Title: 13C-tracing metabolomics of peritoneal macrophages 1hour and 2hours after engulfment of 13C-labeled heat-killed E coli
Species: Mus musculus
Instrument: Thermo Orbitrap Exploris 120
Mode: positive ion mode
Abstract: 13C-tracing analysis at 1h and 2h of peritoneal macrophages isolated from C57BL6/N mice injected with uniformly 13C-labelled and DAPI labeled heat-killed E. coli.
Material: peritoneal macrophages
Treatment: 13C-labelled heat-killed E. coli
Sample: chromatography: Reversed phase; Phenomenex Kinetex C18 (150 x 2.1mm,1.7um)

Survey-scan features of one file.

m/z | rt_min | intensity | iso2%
261.145 | 1.66 | 1.6e5 | -
376.154 | 1.66 | 6.0e4 | -
322.690 | 1.66 | 2.0e5 | -
507.072 | 1.66 | 1.1e5 | -
387.212 | 1.66 | 5.7e4 | -
224.631 | 1.66 | 3.4e5 | -
453.912 | 1.66 | 9.9e4 | -
517.274 | 1.66 | 9.5e4 | -
757.413 | 1.66 | 5.9e4 | -
622.326 | 1.67 | 9.3e5 | -
393.970 | 1.67 | 8.2e5 | -
498.062 | 1.67 | 7.6e5 | -
394.221 | 1.67 | 7.3e5 | -
622.075 | 1.67 | 7.2e5 | -
497.862 | 1.67 | 6.9e5 | -
498.263 | 1.67 | 5.5e5 | -
494.259 | 1.67 | 4.5e5 | -
494.008 | 1.67 | 4.1e5 | -
395.608 | 1.67 | 4.0e5 | -
366.206 | 1.67 | 4.0e5 | -
395.407 | 1.67 | 3.8e5 | -
485.438 | 1.67 | 3.2e5 | -
524.958 | 1.67 | 2.9e5 | -
264.169 | 1.67 | 2.8e5 | -
622.827 | 1.67 | 2.8e5 | -
498.463 | 1.67 | 2.6e5 | -
395.809 | 1.67 | 2.4e5 | -
606.296 | 1.67 | 2.3e5 | -
485.639 | 1.67 | 2.2e5 | -
412.206 | 1.67 | 6.6e4 | -
111.020 | 1.67 | 8.2e5 | -
639.308 | 1.67 | 7.9e5 | -
511.247 | 1.67 | 4.9e5 | -
511.447 | 1.67 | 3.8e5 | -
511.046 | 1.67 | 3.3e5 | -
394.716 | 1.67 | 3.0e5 | -
253.142 | 1.67 | 2.0e5 | -
214.647 | 1.67 | 2.0e5 | -
551.306 | 1.67 | 1.5e5 | -
237.450 | 1.67 | 1.4e5 | -
